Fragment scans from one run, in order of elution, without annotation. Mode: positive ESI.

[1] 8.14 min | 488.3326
| m/z | rel. int. |
|---|---|
| 488.332 | 100 |
| 89.058 | 2 |
| 351.199 | 2 |
| 133.085 | 2 |
| 477.340 | 1 |
| 188.104 | 1 |
| 477.844 | 1 |
| 210.116 | 1 |
| 177.111 | 1 |
| 232.129 | 1 |
| 166.094 | 1 |
| 144.076 | 1 |
| 351.698 | 1 |

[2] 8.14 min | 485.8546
| m/z | rel. int. |
|---|---|
| 351.199 | 100 |
| 89.059 | 75 |
| 477.341 | 70 |
| 177.111 | 65 |
| 483.366 | 62 |
| 144.080 | 60 |
| 188.103 | 59 |
| 166.090 | 54 |
| 133.087 | 43 |
| 210.114 | 38 |
| 232.130 | 27 |
| 221.139 | 26 |
| 477.846 | 26 |
| 254.142 | 25 |
| 336.261 | 24 |
| 351.701 | 23 |
| 478.341 | 21 |
| 484.346 | 21 |

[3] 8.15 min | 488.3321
| m/z | rel. int. |
|---|---|
| 488.333 | 100 |
| 233.115 | 5 |
| 89.058 | 4 |
| 351.206 | 2 |
| 133.085 | 1 |
| 478.345 | 1 |
| 166.090 | 1 |
| 477.341 | 1 |
| 351.704 | 1 |
| 188.101 | 1 |
| 232.143 | 1 |
| 221.135 | 1 |
| 481.257 | 1 |
| 336.264 | 1 |
| 485.367 | 1 |
| 485.850 | 1 |
| 486.372 | 1 |
| 289.163 | 1 |

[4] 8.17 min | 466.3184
| m/z | rel. int. |
|---|---|
| 466.319 | 100 |
| 310.308 | 12 |
| 180.139 | 5 |
| 463.428 | 5 |
| 89.060 | 3 |
| 311.314 | 3 |
| 197.164 | 3 |
| 133.083 | 3 |
| 254.140 | 2 |
| 463.370 | 2 |
| 211.183 | 2 |
| 455.325 | 1 |
| 179.149 | 1 |
| 228.212 | 1 |
| 282.288 | 1 |
| 177.120 | 1 |
| 155.103 | 1 |
| 187.075 | 1 |

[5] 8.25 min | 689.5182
| m/z | rel. int. |
|---|---|
| 689.518 | 100 |

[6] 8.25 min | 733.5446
| m/z | rel. int. |
|---|---|
| 733.544 | 100 |
| 731.471 | 3 |

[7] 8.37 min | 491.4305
| m/z | rel. int. |
|---|---|
| 89.058 | 100 |
| 239.147 | 62 |
| 491.434 | 59 |
| 133.087 | 47 |
| 213.157 | 24 |
| 451.391 | 23 |
| 95.084 | 19 |
| 488.322 | 17 |
| 451.356 | 17 |
| 178.119 | 15 |
| 489.338 | 15 |
| 125.131 | 14 |
| 489.302 | 14 |
| 319.294 | 11 |
| 341.344 | 10 |
| 97.064 | 9 |
| 488.421 | 9 |
| 80.950 | 9 |

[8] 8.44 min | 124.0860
| m/z | rel. int. |
|---|---|
| 124.086 | 100 |
| 83.059 | 8 |
| 84.054 | 4 |
| 103.954 | 4 |
| 107.043 | 2 |

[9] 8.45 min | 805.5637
| m/z | rel. int. |
|---|---|
| 805.560 | 100 |
| 803.560 | 48 |
| 184.072 | 48 |
| 802.557 | 23 |
| 801.543 | 21 |
| 215.144 | 17 |
| 803.499 | 15 |
| 368.331 | 12 |
| 679.457 | 11 |
| 115.073 | 11 |
| 157.102 | 9 |
| 447.294 | 9 |
| 101.056 | 9 |
| 133.080 | 9 |
| 802.063 | 9 |
| 135.111 | 8 |
| 277.212 | 8 |
| 117.092 | 8 |

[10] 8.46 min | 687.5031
| m/z | rel. int. |
|---|---|
| 687.500 | 100 |
| 685.485 | 75 |
| 684.483 | 13 |
| 684.529 | 8 |
| 684.770 | 8 |
| 683.953 | 6 |
| 404.248 | 5 |
| 684.984 | 5 |
| 133.083 | 5 |
| 265.106 | 5 |
| 199.117 | 4 |
| 390.313 | 4 |
| 361.253 | 3 |
| 221.087 | 3 |
| 391.294 | 3 |
| 521.338 | 3 |
| 664.766 | 3 |
| 234.134 | 3 |

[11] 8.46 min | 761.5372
| m/z | rel. int. |
|---|---|
| 761.539 | 100 |
| 759.550 | 20 |
| 759.505 | 10 |
| 758.547 | 9 |
| 757.564 | 8 |
| 759.628 | 6 |
| 184.071 | 5 |
| 395.288 | 4 |
| 89.056 | 4 |
| 688.431 | 3 |
| 227.094 | 3 |
| 229.139 | 3 |
| 347.265 | 3 |
| 758.017 | 3 |
| 177.104 | 3 |
| 486.283 | 3 |
| 107.089 | 3 |
| 293.157 | 3 |

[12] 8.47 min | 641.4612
| m/z | rel. int. |
|---|---|
| 641.462 | 100 |
| 639.466 | 6 |
| 339.323 | 4 |
| 638.432 | 3 |
| 363.212 | 2 |
| 469.315 | 2 |
| 639.926 | 2 |
| 638.514 | 2 |
| 157.118 | 1 |
| 210.151 | 1 |
| 387.253 | 1 |
| 639.745 | 1 |
| 472.373 | 1 |
| 368.329 | 1 |
| 335.204 | 1 |
| 448.954 | 1 |
| 639.574 | 1 |
| 289.140 | 1 |

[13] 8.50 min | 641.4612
| m/z | rel. int. |
|---|---|
| 641.462 | 100 |
| 639.419 | 9 |
| 639.467 | 9 |
| 621.548 | 7 |
| 81.072 | 6 |
| 282.268 | 6 |
| 361.200 | 6 |
| 624.503 | 6 |
| 621.428 | 5 |
| 639.360 | 5 |
| 227.179 | 5 |
| 638.450 | 5 |
| 638.497 | 5 |
| 194.125 | 4 |
| 249.163 | 4 |
| 155.096 | 4 |
| 275.159 | 4 |
| 129.105 | 4 |

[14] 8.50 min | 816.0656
| m/z | rel. int. |
|---|---|
| 184.073 | 100 |
| 816.065 | 45 |
| 813.687 | 31 |
| 813.598 | 10 |
| 814.532 | 8 |
| 812.590 | 7 |
| 813.093 | 4 |
| 124.998 | 4 |
| 167.104 | 4 |
| 813.481 | 3 |
| 87.043 | 3 |
| 310.314 | 3 |
| 619.409 | 3 |
| 125.095 | 3 |
| 90.069 | 2 |
| 499.357 | 2 |
| 85.098 | 2 |
| 607.403 | 2 |

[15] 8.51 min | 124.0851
| m/z | rel. int. |
|---|---|
| 124.086 | 100 |
| 80.049 | 2 |

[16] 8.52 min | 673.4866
| m/z | rel. int. |
|---|---|
| 673.487 | 100 |
| 671.506 | 28 |
| 670.479 | 14 |
| 373.253 | 9 |
| 483.401 | 9 |
| 387.241 | 7 |
| 670.547 | 7 |
| 201.157 | 6 |
| 370.264 | 5 |
| 282.280 | 5 |
| 417.237 | 5 |
| 669.493 | 5 |
| 671.365 | 5 |
| 669.952 | 5 |
| 181.124 | 4 |
| 411.348 | 4 |
| 671.961 | 4 |
| 124.997 | 4 |

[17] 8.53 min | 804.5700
| m/z | rel. int. |
|---|---|
| 801.548 | 100 |
| 184.074 | 74 |
| 273.189 | 60 |
| 117.091 | 44 |
| 215.149 | 36 |
| 802.580 | 34 |
| 801.054 | 31 |
| 244.169 | 29 |
| 801.663 | 28 |
| 387.239 | 27 |
| 804.572 | 27 |
| 621.430 | 26 |
| 157.121 | 25 |
| 561.357 | 24 |
| 503.320 | 24 |
| 802.046 | 23 |
| 802.542 | 22 |
| 175.133 | 21 |

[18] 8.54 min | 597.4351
| m/z | rel. int. |
|---|---|
| 597.435 | 100 |
| 317.173 | 10 |
| 282.278 | 9 |
| 595.538 | 6 |
| 325.323 | 5 |
| 595.447 | 4 |
| 595.381 | 4 |
| 343.333 | 3 |
| 579.551 | 2 |
| 310.316 | 2 |
| 595.305 | 2 |
| 339.298 | 2 |
| 594.460 | 2 |
| 188.129 | 2 |
| 340.325 | 2 |
| 563.379 | 2 |
| 595.052 | 2 |
| 318.180 | 2 |

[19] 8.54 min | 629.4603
| m/z | rel. int. |
|---|---|
| 629.460 | 100 |
| 627.490 | 25 |
| 627.455 | 14 |
| 445.343 | 9 |
| 626.500 | 8 |
| 182.113 | 8 |
| 130.097 | 7 |
| 375.215 | 6 |
| 333.168 | 5 |
| 626.449 | 5 |
| 373.198 | 5 |
| 211.126 | 5 |
| 626.398 | 5 |
| 199.099 | 5 |
| 155.098 | 5 |
| 575.469 | 5 |
| 627.351 | 4 |
| 248.166 | 4 |

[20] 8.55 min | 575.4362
| m/z | rel. int. |
|---|---|
| 575.428 | 100 |
| 573.413 | 53 |
| 319.189 | 39 |
| 317.172 | 36 |
| 572.048 | 14 |
| 573.470 | 11 |
| 572.479 | 10 |
| 320.204 | 8 |
| 572.448 | 8 |
| 159.117 | 6 |
| 340.329 | 6 |
| 527.346 | 6 |
| 137.057 | 6 |
| 282.278 | 6 |
| 212.106 | 6 |
| 244.168 | 5 |
| 144.076 | 5 |
| 171.138 | 5 |

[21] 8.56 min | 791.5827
| m/z | rel. int. |
|---|---|
| 791.581 | 100 |
| 184.073 | 34 |
| 117.090 | 19 |
| 789.577 | 15 |
| 175.135 | 15 |
| 787.548 | 14 |
| 788.622 | 11 |
| 788.565 | 8 |
| 291.215 | 6 |
| 787.609 | 5 |
| 788.677 | 5 |
| 473.357 | 5 |
| 789.506 | 5 |
| 233.183 | 5 |
| 589.534 | 5 |
| 787.656 | 5 |
| 325.218 | 5 |
| 505.313 | 5 |

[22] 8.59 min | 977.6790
| m/z | rel. int. |
|---|---|
| 977.680 | 100 |
| 973.736 | 9 |
| 973.673 | 8 |
| 975.697 | 8 |
| 228.206 | 6 |
| 519.440 | 4 |
| 974.723 | 4 |
| 974.778 | 4 |
| 465.256 | 3 |
| 184.075 | 3 |
| 365.311 | 3 |
| 236.207 | 3 |
| 974.653 | 3 |
| 975.577 | 3 |
| 335.200 | 3 |
| 855.461 | 3 |
| 950.038 | 3 |
| 191.154 | 3 |

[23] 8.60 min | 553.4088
| m/z | rel. int. |
|---|---|
| 553.409 | 100 |
| 299.165 | 17 |
| 113.067 | 12 |
| 157.095 | 12 |
| 550.621 | 11 |
| 193.121 | 11 |
| 507.458 | 11 |
| 239.241 | 9 |
| 396.357 | 8 |
| 397.349 | 7 |
| 229.164 | 7 |
| 551.412 | 7 |
| 211.132 | 6 |
| 550.417 | 6 |
| 551.451 | 6 |
| 99.121 | 6 |
| 534.455 | 6 |
| 418.339 | 6 |

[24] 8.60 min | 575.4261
| m/z | rel. int. |
|---|---|
| 575.428 | 100 |
| 573.412 | 45 |
| 319.185 | 34 |
| 317.170 | 20 |
| 572.469 | 12 |
| 320.198 | 8 |
| 573.493 | 7 |
| 572.391 | 7 |
| 237.170 | 6 |
| 318.174 | 5 |
| 119.092 | 5 |
| 282.277 | 5 |
| 295.286 | 4 |
| 203.182 | 4 |
| 310.237 | 4 |
| 277.182 | 4 |
| 278.244 | 4 |
| 321.213 | 4 |

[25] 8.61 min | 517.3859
| m/z | rel. int. |
|---|---|
| 517.384 | 100 |
| 233.118 | 28 |
| 282.289 | 11 |
| 235.132 | 11 |
| 515.354 | 10 |
| 85.100 | 9 |
| 307.272 | 6 |
| 298.334 | 6 |
| 198.916 | 6 |
| 234.121 | 5 |
| 96.086 | 5 |
| 236.134 | 5 |
| 85.063 | 5 |
| 93.064 | 5 |
| 123.044 | 5 |
| 195.127 | 5 |
| 268.122 | 5 |
| 277.168 | 5 |

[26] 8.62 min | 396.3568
| m/z | rel. int. |
|---|---|
| 130.097 | 100 |
| 113.070 | 75 |
| 184.075 | 31 |
| 131.080 | 26 |
| 81.067 | 17 |
| 139.143 | 14 |
| 183.972 | 14 |
| 132.079 | 13 |
| 114.074 | 12 |
| 159.116 | 12 |
| 231.179 | 12 |
| 226.170 | 10 |
| 289.220 | 10 |
| 326.939 | 10 |
| 310.178 | 10 |
| 158.106 | 9 |
| 180.084 | 9 |
| 150.952 | 9 |

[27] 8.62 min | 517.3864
| m/z | rel. int. |
|---|---|
| 517.382 | 100 |
| 233.118 | 26 |
| 235.130 | 14 |
| 515.410 | 12 |
| 126.098 | 7 |
| 234.116 | 7 |
| 515.367 | 6 |
| 159.107 | 6 |
| 164.069 | 6 |
| 126.002 | 6 |
| 165.097 | 6 |
| 225.186 | 5 |
| 293.063 | 5 |
| 515.508 | 5 |
| 147.093 | 5 |
| 282.280 | 5 |
| 127.075 | 5 |
| 165.125 | 5 |

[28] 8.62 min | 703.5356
| m/z | rel. int. |
|---|---|
| 703.529 | 100 |
| 701.513 | 19 |
| 701.483 | 17 |
| 700.485 | 14 |
| 699.529 | 6 |
| 699.956 | 6 |
| 326.314 | 6 |
| 359.218 | 5 |
| 562.449 | 5 |
| 419.233 | 4 |
| 273.154 | 4 |
| 361.363 | 4 |
| 700.581 | 4 |
| 395.372 | 4 |
| 289.253 | 4 |
| 549.365 | 4 |
| 648.754 | 4 |
| 468.309 | 4 |

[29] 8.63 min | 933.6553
| m/z | rel. int. |
|---|---|
| 933.650 | 100 |
| 931.683 | 7 |
| 931.610 | 5 |
| 929.656 | 4 |
| 929.744 | 4 |
| 186.123 | 4 |
| 930.680 | 3 |
| 138.954 | 3 |
| 212.104 | 3 |
| 932.083 | 2 |
| 618.953 | 2 |
| 177.109 | 2 |
| 768.523 | 2 |
| 239.184 | 2 |
| 733.496 | 2 |
| 916.391 | 2 |
| 273.183 | 2 |
| 165.111 | 2 |

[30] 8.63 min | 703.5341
| m/z | rel. int. |
|---|---|
| 703.533 | 100 |
| 701.531 | 35 |
| 115.074 | 12 |
| 108.085 | 11 |
| 700.541 | 9 |
| 380.273 | 8 |
| 699.486 | 8 |
| 291.219 | 8 |
| 700.466 | 7 |
| 453.292 | 7 |
| 255.124 | 6 |
| 701.623 | 6 |
| 165.130 | 6 |
| 419.233 | 6 |
| 297.195 | 6 |
| 422.356 | 6 |
| 529.366 | 6 |
| 701.221 | 6 |
